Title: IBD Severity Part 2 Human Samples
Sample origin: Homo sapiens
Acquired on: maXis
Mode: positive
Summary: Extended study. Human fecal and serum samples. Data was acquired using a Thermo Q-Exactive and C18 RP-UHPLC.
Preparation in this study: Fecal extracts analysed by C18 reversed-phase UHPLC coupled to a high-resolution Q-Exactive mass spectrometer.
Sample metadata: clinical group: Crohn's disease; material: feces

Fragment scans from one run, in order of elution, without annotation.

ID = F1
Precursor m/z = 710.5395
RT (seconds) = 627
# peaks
99.0435	3
159.1147	3
232.1797	3
239.1763	3
321.2569	5
339.2680	14
414.3018	22
415.3026	8
708.1609	7
710.5338	100

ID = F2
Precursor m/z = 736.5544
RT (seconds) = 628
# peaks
265.1113	5
361.0140	5
421.2280	5
609.9167	4
732.5114	7
733.4478	5
733.5225	11
734.5269	7
736.5519	100

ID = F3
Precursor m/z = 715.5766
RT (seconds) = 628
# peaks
80.9468	7
137.0562	8
211.1473	8
215.1792	13
229.1588	12
237.0795	9
269.1392	7
318.2026	7
321.2558	20
339.2654	34
340.2709	10
414.3005	100
415.3111	28
712.5381	19

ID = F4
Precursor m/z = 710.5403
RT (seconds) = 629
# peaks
158.0820	6
197.0763	5
215.1811	6
229.1966	7
239.1774	8
323.1417	4
339.2668	9
351.1707	4
414.3035	23
415.2961	6
453.2019	5
551.3315	4
707.1683	8
710.5341	100

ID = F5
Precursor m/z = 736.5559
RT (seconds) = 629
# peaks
190.8998	7
237.1117	5
247.1726	5
251.1278	9
268.0951	5
331.1880	6
381.2353	7
401.0168	5
732.5174	9
733.5120	15
736.5511	100

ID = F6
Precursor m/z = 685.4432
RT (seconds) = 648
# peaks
115.9636	10
237.1113	12
294.1373	5
311.1491	9
519.2614	7
683.6362	6
685.4339	100

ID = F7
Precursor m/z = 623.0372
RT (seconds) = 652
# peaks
289.9463	6
393.9701	26
395.9618	6
413.9742	10
415.9724	9
455.9866	26
457.9851	8
475.9834	11
477.9852	22
540.0060	100
541.0071	9
558.0145	28
559.0237	9
623.0333	88

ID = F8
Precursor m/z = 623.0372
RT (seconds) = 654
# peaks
331.9559	9
351.9609	7
393.9673	12
413.9810	9
415.9732	8
455.9881	11
457.9850	6
475.9966	18
477.9853	25
478.9836	7
540.0072	100
541.0131	13
558.0213	33
623.0338	97

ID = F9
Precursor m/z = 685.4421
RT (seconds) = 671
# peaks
123.0396	3
158.9612	3
168.9872	1
226.9501	2
357.1984	1
383.1980	1
547.0108	1
549.3979	1
683.6209	2
685.4371	100

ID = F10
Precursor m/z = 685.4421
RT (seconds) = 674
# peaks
685.4358	100

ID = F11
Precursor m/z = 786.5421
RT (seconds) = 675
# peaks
122.0953	26
123.0999	7
124.0866	100
125.0876	8
226.9481	8
495.2661	10
496.2698	12
551.3281	18
552.3317	9
607.3906	44
608.3994	7
609.4066	7
663.4520	25
664.4547	9

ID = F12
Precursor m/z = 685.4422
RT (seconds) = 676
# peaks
685.4363	100
